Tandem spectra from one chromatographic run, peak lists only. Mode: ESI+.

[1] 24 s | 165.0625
91.0317, 3; 91.0529, 12; 95.0498, 3; 103.0427, 3; 109.0657, 7; 117.0565, 4; 118.0622, 8; 119.0494, 7; 120.0428, 3; 121.0302, 3; 137.0587, 28; 138.0600, 6; 146.0590, 15; 147.0429, 18; 149.0457, 100; 162.0547, 14; 163.0627, 9

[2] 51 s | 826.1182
146.0595, 4; 188.0700, 37; 189.0724, 5; 205.0969, 11; 540.0079, 3; 622.0290, 100; 623.0322, 12

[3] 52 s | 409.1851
130.0618, 8; 132.0827, 8; 144.0790, 6; 146.0599, 30; 159.0927, 3; 170.0587, 3; 188.0400, 8; 188.0709, 100; 189.0733, 11; 205.1006, 5; 206.1078, 4; 208.0484, 5; 249.0279, 3; 249.9899, 3

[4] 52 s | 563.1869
144.0800, 4; 146.0579, 18; 159.0932, 5; 188.0704, 100; 189.0726, 10; 205.0977, 13

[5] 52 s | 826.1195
146.0596, 4; 188.0701, 48; 189.0733, 4; 205.0989, 12; 622.0302, 100; 623.0333, 14

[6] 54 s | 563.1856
144.0810, 3; 146.0602, 15; 159.0895, 3; 188.0701, 100; 189.0721, 10; 205.0980, 13

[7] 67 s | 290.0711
91.0530, 8; 119.0486, 14; 136.0507, 13; 151.0737, 100; 152.0751, 17; 207.0319, 6

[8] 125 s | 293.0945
93.0727, 4; 161.0326, 7; 162.0379, 9; 163.0231, 16; 164.0148, 7; 172.0231, 8; 173.0290, 4; 174.0410, 4; 178.0324, 13; 184.0745, 8; 185.0787, 4; 188.0183, 9; 190.0315, 100; 191.0327, 28; 192.0399, 8; 202.0326, 29; 202.0612, 5; 203.0435, 10; 204.0444, 5; 205.0456, 4; 215.9986, 4; 220.0778, 6; 222.0298, 6; 232.0800, 37; 233.0864, 6; 234.0253, 24; 249.1020, 9; 276.0666, 12

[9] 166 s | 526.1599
106.0628, 100; 128.0486, 30; 132.0792, 17; 146.0605, 15; 147.0890, 28; 151.0853, 19; 160.0442, 25; 173.0697, 25; 174.0568, 82; 175.0867, 38; 189.0687, 23; 191.0853, 25; 201.0666, 29; 202.0693, 12; 213.0657, 12; 216.0846, 14; 220.1098, 20; 259.0754, 26; 260.0813, 17; 261.1025, 30; 262.0990, 15; 264.0971, 19; 279.1153, 25; 307.1100, 70; 308.1096, 13; 324.1379, 82; 333.0915, 29; 350.1149, 17

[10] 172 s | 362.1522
194.0188, 4; 194.0466, 4; 205.0426, 4; 205.0831, 3; 207.0334, 4; 219.0379, 4; 219.0606, 8; 221.0728, 9; 233.0733, 4; 235.0508, 4; 236.0642, 3; 261.1038, 100; 262.1078, 13; 270.1208, 3; 316.1441, 5; 318.1640, 36; 319.0868, 3; 319.1645, 7; 320.1513, 3; 321.0723, 3; 362.1481, 6

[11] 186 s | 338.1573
166.1239, 5; 185.0413, 9; 191.9673, 4; 226.9615, 4; 232.0260, 4; 248.1245, 23; 249.0618, 7; 278.1367, 7; 302.1322, 10; 320.1205, 4; 320.1402, 6; 338.1561, 100

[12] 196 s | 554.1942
100.0764, 25; 106.0632, 53; 114.0389, 15; 115.0826, 19; 128.0517, 17; 143.0779, 27; 147.0922, 19; 151.0874, 15; 160.0431, 41; 161.1670, 17; 174.0609, 36; 175.0813, 25; 189.0621, 20; 220.1393, 13; 241.0655, 20; 251.1433, 13; 259.0696, 16; 272.1439, 13; 279.1125, 22; 307.1107, 33; 324.1322, 30; 359.1180, 14; 437.2511, 14; 495.2387, 100; 496.2560, 23; 550.1826, 13; 554.1929, 14

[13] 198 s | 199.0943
94.0367, 7; 107.0123, 5; 122.0357, 39; 137.0590, 100; 138.0638, 10; 139.0701, 6

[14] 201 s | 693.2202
133.0459, 8; 143.0803, 15; 175.0703, 31; 176.0713, 7; 183.0757, 11; 195.0669, 7; 197.0892, 6; 227.0460, 27; 229.1120, 7; 241.0604, 8; 255.0957, 8; 269.0663, 7; 274.1262, 6; 277.0272, 8; 313.0846, 7; 348.1065, 12; 415.1056, 9; 417.1234, 7; 461.1094, 100; 462.1128, 19; 463.1180, 9; 503.1201, 39; 507.1548, 11; 533.1254, 11; 551.1435, 91; 552.1500, 28; 553.1439, 12; 622.0248, 11

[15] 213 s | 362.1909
122.0107, 25; 143.0797, 41; 144.0851, 36; 163.0250, 27; 181.0382, 27; 207.0542, 100; 237.0982, 28; 277.0537, 27; 277.0987, 37; 339.2212, 32

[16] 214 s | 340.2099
154.0735, 5; 169.0719, 6; 196.0703, 7; 225.0836, 6; 231.0449, 6; 232.0331, 42; 258.0308, 5; 260.0280, 100; 261.0334, 38; 267.0333, 7; 288.0240, 71; 289.0289, 22

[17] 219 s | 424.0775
104.0413, 4; 110.0762, 5; 114.0381, 5; 160.0438, 5; 161.0650, 5; 230.0348, 7; 232.0343, 6; 238.0464, 11; 256.0168, 4; 258.0323, 6; 266.0384, 9; 267.0554, 4; 274.0235, 8; 276.0265, 6; 286.0196, 7; 302.0205, 100; 303.0238, 24; 303.9831, 5; 304.0169, 20; 305.0323, 9; 313.2104, 4; 378.0388, 6

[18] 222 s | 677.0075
110.0730, 27; 127.0827, 14; 143.1182, 12; 155.0832, 31; 196.1451, 28; 197.1315, 38; 213.0880, 20; 214.1587, 47; 225.1225, 36; 235.1197, 13; 242.1506, 46; 243.1577, 10; 263.1404, 100; 264.1382, 13; 280.1419, 9; 281.1631, 40; 282.1444, 24; 299.1755, 66; 310.1414, 20; 366.2526, 19; 381.2123, 11; 418.2048, 17; 421.1887, 10; 443.1962, 11; 464.2264, 21; 465.2204, 9; 492.2210, 15; 655.2862, 10

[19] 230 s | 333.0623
109.1024, 5; 156.0788, 5; 184.1146, 4; 185.1106, 5; 197.0676, 4; 197.0847, 4; 198.0762, 8; 199.0871, 5; 209.1062, 7; 210.0912, 8; 211.1110, 4; 212.0942, 13; 213.0992, 24; 214.1054, 5; 225.0639, 7; 226.0743, 50; 227.0791, 11; 227.1159, 21; 229.0969, 17; 238.0899, 7; 240.0881, 27; 241.0975, 100; 242.0986, 22; 255.1137, 33; 283.0666, 4; 283.1058, 16; 284.1165, 4; 333.0575, 7

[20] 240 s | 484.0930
107.0501, 6; 113.0235, 4; 131.0378, 3; 141.0171, 9; 145.0642, 29; 158.9756, 61; 159.9800, 6; 160.9730, 38; 162.0232, 3; 196.9912, 12; 198.9909, 5; 256.0647, 3; 291.0329, 100; 292.0370, 23; 293.0304, 57; 294.0343, 9

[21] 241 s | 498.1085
107.0502, 5; 113.0214, 4; 141.0162, 5; 145.0632, 13; 158.9765, 30; 160.9710, 21; 196.9919, 6; 198.9899, 4; 291.0325, 100; 292.0391, 19; 293.0300, 49; 294.0326, 6

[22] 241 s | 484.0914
95.0003, 6; 101.0241, 6; 136.0747, 5; 141.0171, 19; 143.0854, 8; 145.0623, 20; 146.0675, 6; 149.0255, 9; 158.9748, 31; 159.9764, 5; 160.9739, 33; 196.9905, 12; 198.9897, 12; 227.0686, 6; 256.0781, 7; 291.0334, 100; 292.0368, 13; 293.0302, 44; 339.2235, 7; 341.2301, 7; 349.1739, 5

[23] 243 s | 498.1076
107.0479, 7; 113.0228, 4; 141.0177, 7; 145.0640, 20; 158.9756, 48; 159.9788, 4; 160.9727, 25; 196.9917, 10; 198.9893, 5; 291.0331, 100; 292.0363, 18; 293.0302, 52; 294.0329, 6

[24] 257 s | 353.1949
136.0508, 4; 151.0757, 9; 152.0797, 3; 154.0632, 17; 169.0828, 6; 182.0566, 11; 197.0798, 100; 198.0824, 5; 217.0498, 3

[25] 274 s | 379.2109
137.0611, 3; 151.0773, 10; 154.0652, 11; 169.0835, 14; 182.0601, 3; 183.0641, 3; 193.0358, 3; 197.0461, 5; 197.0801, 100; 198.0844, 6

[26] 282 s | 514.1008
141.0182, 16; 159.0325, 4; 202.0773, 3; 203.0862, 4; 206.0692, 9; 224.0770, 5; 238.0538, 100; 239.0567, 9; 240.0518, 21; 273.0231, 70; 274.0283, 12; 275.0227, 27; 276.0199, 6

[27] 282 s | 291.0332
103.0549, 4; 117.0683, 9; 122.9973, 4; 128.0617, 3; 129.0726, 6; 145.0635, 8; 155.0622, 6; 158.9755, 100; 159.9794, 5; 160.9727, 27; 192.0899, 6; 203.0844, 5; 238.0561, 21; 240.0507, 7

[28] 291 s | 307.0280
149.0225, 4; 158.9755, 9; 182.9761, 4; 191.0861, 19; 212.0389, 100; 213.0426, 16; 214.0349, 17; 226.0561, 21; 227.0601, 4; 247.0074, 4; 249.0038, 7; 261.0227, 6

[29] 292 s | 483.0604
128.0614, 7; 129.0708, 13; 141.0160, 12; 158.9763, 69; 159.9798, 8; 160.9475, 3; 160.9726, 25; 196.9927, 3; 212.0395, 83; 213.0397, 12; 214.0369, 24; 225.0432, 5; 226.0538, 15; 227.0572, 3; 247.0080, 100; 248.0134, 23; 249.0047, 49; 250.0056, 5; 254.0459, 4; 261.0212, 43; 262.0277, 11; 263.0207, 24; 264.0265, 3; 275.0396, 28; 277.0367, 11; 289.0197, 9; 290.0244, 4; 307.0198, 3

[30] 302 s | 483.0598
115.0542, 5; 141.0177, 6; 212.0388, 62; 213.0417, 9; 214.0360, 14; 226.0537, 21; 227.0581, 3; 228.0527, 5; 247.0070, 100; 248.0111, 14; 249.0045, 52; 250.0070, 6; 254.0493, 3; 261.0230, 59; 262.0253, 9; 263.0190, 32; 264.0222, 4; 289.0177, 12; 291.0146, 5; 307.0255, 5; 309.0273, 3

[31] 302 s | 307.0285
115.0547, 9; 158.9749, 8; 160.9738, 4; 182.9773, 10; 184.9746, 4; 191.0864, 31; 192.0891, 5; 212.0385, 100; 213.0429, 13; 214.0356, 22; 225.0451, 5; 226.0551, 45; 227.0545, 7; 228.0495, 7; 247.0082, 8; 248.0013, 3; 249.0040, 6; 261.0231, 8; 263.0228, 4

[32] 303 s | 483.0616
85.0259, 3; 95.0141, 3; 115.0546, 4; 133.0954, 3; 141.0193, 8; 158.9761, 3; 182.9761, 4; 201.1631, 4; 212.0386, 77; 213.0456, 7; 214.0358, 14; 225.0412, 3; 226.0534, 17; 228.0491, 3; 247.0072, 100; 248.0070, 13; 249.0038, 46; 250.0096, 6; 254.0457, 4; 261.0226, 57; 262.0287, 6; 263.0200, 29; 289.0225, 13; 290.0215, 3; 291.0169, 6; 307.0303, 8; 309.0271, 5

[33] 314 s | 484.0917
129.0690, 19; 141.0178, 5; 158.9759, 100; 159.9794, 7; 160.9729, 50; 275.0386, 34; 276.0422, 5; 277.0353, 15

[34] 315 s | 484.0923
129.0698, 20; 141.0173, 8; 158.9762, 100; 159.9794, 8; 160.9730, 47; 196.9910, 4; 275.0394, 37; 276.0437, 4; 277.0360, 14

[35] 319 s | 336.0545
129.0691, 11; 158.9765, 100; 159.9802, 10; 160.9738, 41; 240.0707, 4; 275.0394, 5

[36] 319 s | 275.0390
122.9967, 8; 128.0611, 4; 129.0716, 9; 132.9559, 3; 158.9762, 100; 159.9803, 11; 160.9729, 64; 205.0981, 4; 240.0669, 4

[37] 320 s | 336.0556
128.0598, 4; 129.0712, 14; 130.0740, 3; 158.9757, 100; 159.9793, 15; 160.9751, 57; 225.0457, 4; 275.0420, 9; 276.0295, 3; 277.0446, 5

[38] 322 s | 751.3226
143.0932, 6; 145.0527, 8; 238.1087, 5; 250.1063, 7; 251.0698, 7; 271.1362, 6; 276.1172, 7; 292.1413, 14; 294.1700, 9; 318.1559, 17; 376.1668, 6; 431.5045, 6; 436.2246, 19; 454.2384, 100; 455.2472, 33; 463.2253, 6; 480.2143, 39; 481.2184, 11; 589.2698, 25; 590.2792, 15; 627.4870, 5; 640.3102, 6; 642.2297, 5; 642.2747, 15; 643.2685, 11

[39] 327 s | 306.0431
98.9491, 5; 98.9736, 23; 110.9744, 9; 115.0505, 7; 129.0689, 12; 150.0223, 6; 158.9727, 60; 160.9733, 100; 161.9807, 11; 162.9696, 20; 178.0193, 10; 184.9874, 8; 186.9889, 7; 189.0697, 8; 203.0819, 6; 220.0692, 9; 223.0338, 9; 227.0467, 6; 234.1251, 7; 238.0499, 12; 240.0488, 11; 252.0374, 11; 254.0285, 8; 259.0091, 11; 261.0045, 13; 277.0304, 12; 290.0256, 7; 306.0440, 6

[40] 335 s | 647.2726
172.0750, 3; 190.0839, 8; 205.0950, 10; 255.1110, 8; 283.1083, 3; 285.1219, 5; 286.1298, 5; 299.1366, 100; 300.1405, 19; 301.1170, 11; 303.1309, 4; 327.1335, 7; 329.1465, 5; 331.1279, 4; 441.1648, 12; 442.1580, 5; 443.1760, 10; 647.2712, 18

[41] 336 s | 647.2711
115.0387, 4; 190.0846, 5; 205.0952, 5; 255.1128, 12; 271.1074, 6; 271.1441, 4; 273.1236, 3; 283.1048, 3; 285.1240, 4; 286.1295, 4; 299.1385, 100; 300.1411, 21; 301.1182, 8; 327.1318, 8; 328.1381, 4; 329.1478, 5; 413.1662, 4; 441.1625, 10; 443.1788, 10; 444.1830, 3; 647.2710, 18

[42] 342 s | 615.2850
184.0656, 5; 253.1395, 5; 285.1298, 6; 291.1170, 6; 297.1213, 6; 300.1360, 5; 301.1188, 5; 311.1430, 8; 313.1530, 100; 314.1570, 22; 315.1558, 5; 439.3170, 8; 580.2391, 6; 595.2608, 6; 597.2881, 7; 615.2883, 11

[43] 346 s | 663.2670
187.1117, 3; 256.1190, 4; 270.0791, 3; 283.1143, 4; 298.1325, 4; 299.1385, 100; 300.1415, 23; 301.1116, 4; 301.1395, 7; 313.1507, 6; 314.1573, 3; 326.1273, 15; 329.1407, 3; 398.1832, 4; 442.1696, 3; 443.0645, 3; 443.1857, 7; 535.2255, 3; 661.2760, 5

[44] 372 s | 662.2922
190.0849, 7; 205.0979, 4; 255.1138, 14; 271.1118, 3; 283.1077, 4; 287.1372, 3; 299.1378, 4; 300.1478, 7; 301.1539, 4; 313.1538, 100; 314.1575, 20; 315.1322, 9; 329.1483, 5; 331.1284, 3; 341.1500, 7; 383.1582, 3; 425.1725, 3; 427.1869, 5; 455.1819, 9; 456.1874, 4; 457.1988, 9; 458.2002, 4; 529.2421, 4; 662.2906, 9

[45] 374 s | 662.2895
115.0389, 11; 129.1053, 6; 146.9880, 4; 148.0735, 4; 205.1040, 5; 207.1122, 8; 227.1204, 7; 239.1155, 5; 255.1192, 11; 256.1195, 7; 271.1093, 6; 281.1288, 5; 283.1099, 9; 287.1397, 4; 299.1058, 7; 300.1444, 8; 313.1553, 100; 314.1542, 18; 315.1002, 4; 315.1342, 11; 329.1476, 7; 341.1484, 11; 423.1487, 6; 425.1740, 6; 455.1830, 13; 456.2040, 5; 457.1946, 14; 503.1759, 7

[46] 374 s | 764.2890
89.0634, 4; 104.1034, 7; 184.0737, 7; 191.0641, 5; 207.0984, 4; 249.1134, 8; 319.1827, 6; 320.1840, 5; 322.0280, 10; 323.0399, 89; 324.0430, 15; 361.1996, 7; 362.2026, 5; 366.0592, 12; 367.0560, 6; 405.2236, 6; 421.1962, 4; 421.2259, 5; 463.2340, 7; 464.2362, 5; 465.2458, 8; 504.1955, 3; 618.2524, 6; 673.2227, 4; 704.2692, 24; 705.2651, 8; 732.2355, 3; 764.2903, 100

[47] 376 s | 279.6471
98.9845, 34; 104.1070, 24; 110.9734, 8; 112.9897, 16; 118.9192, 9; 124.9991, 62; 128.9861, 15; 131.0016, 14; 136.9310, 22; 147.0015, 7; 149.0148, 15; 154.9415, 29; 162.9449, 11; 165.0045, 11; 166.0684, 9; 172.9503, 21; 180.9567, 11; 181.0257, 27; 184.0734, 100; 185.0790, 21; 189.0434, 10; 190.9639, 52; 198.9667, 17; 216.9782, 52; 239.0936, 7; 240.0980, 29; 241.1034, 9; 257.1049, 9

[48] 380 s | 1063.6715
104.1063, 16; 184.0728, 38; 502.3301, 5; 520.3390, 100; 521.3423, 27; 522.3458, 5; 526.3273, 4; 542.3215, 5; 544.3392, 95; 545.3423, 27; 546.3456, 5; 1063.6725, 26

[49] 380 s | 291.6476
86.0942, 5; 104.1056, 39; 105.0701, 8; 112.9903, 17; 118.9196, 6; 124.9980, 24; 131.0034, 4; 135.9201, 5; 136.9301, 19; 149.0119, 8; 154.9409, 11; 162.9474, 15; 163.0097, 5; 167.0243, 7; 172.9516, 19; 180.9549, 17; 181.0258, 4; 184.0737, 100; 185.0760, 8; 190.9633, 41; 192.9567, 8; 198.9668, 26; 210.9643, 12; 214.9595, 6; 216.9767, 58; 228.9799, 31; 246.9958, 4; 258.0414, 8

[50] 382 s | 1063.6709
104.1061, 21; 184.0724, 44; 502.3295, 5; 520.3390, 100; 521.3424, 26; 522.3468, 5; 526.3282, 5; 542.3220, 4; 544.3391, 95; 545.3427, 27; 546.3444, 5; 1063.6665, 22

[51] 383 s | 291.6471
86.0943, 10; 92.0575, 7; 98.9850, 6; 104.1053, 69; 105.0702, 7; 112.9905, 11; 117.0720, 5; 124.9992, 33; 131.0014, 7; 136.9288, 35; 149.0103, 14; 154.9370, 15; 162.9473, 8; 172.9548, 20; 180.9552, 36; 181.0314, 6; 184.0730, 100; 187.9402, 6; 190.9615, 34; 192.9549, 8; 198.9673, 27; 201.0471, 6; 202.9598, 6; 205.9479, 7; 210.9693, 10; 216.9776, 42; 228.9766, 19; 239.9934, 7

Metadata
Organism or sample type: Homo sapiens
MS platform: maXis
Material: plasma
Title: S aureus infection biomarkers
MassIVE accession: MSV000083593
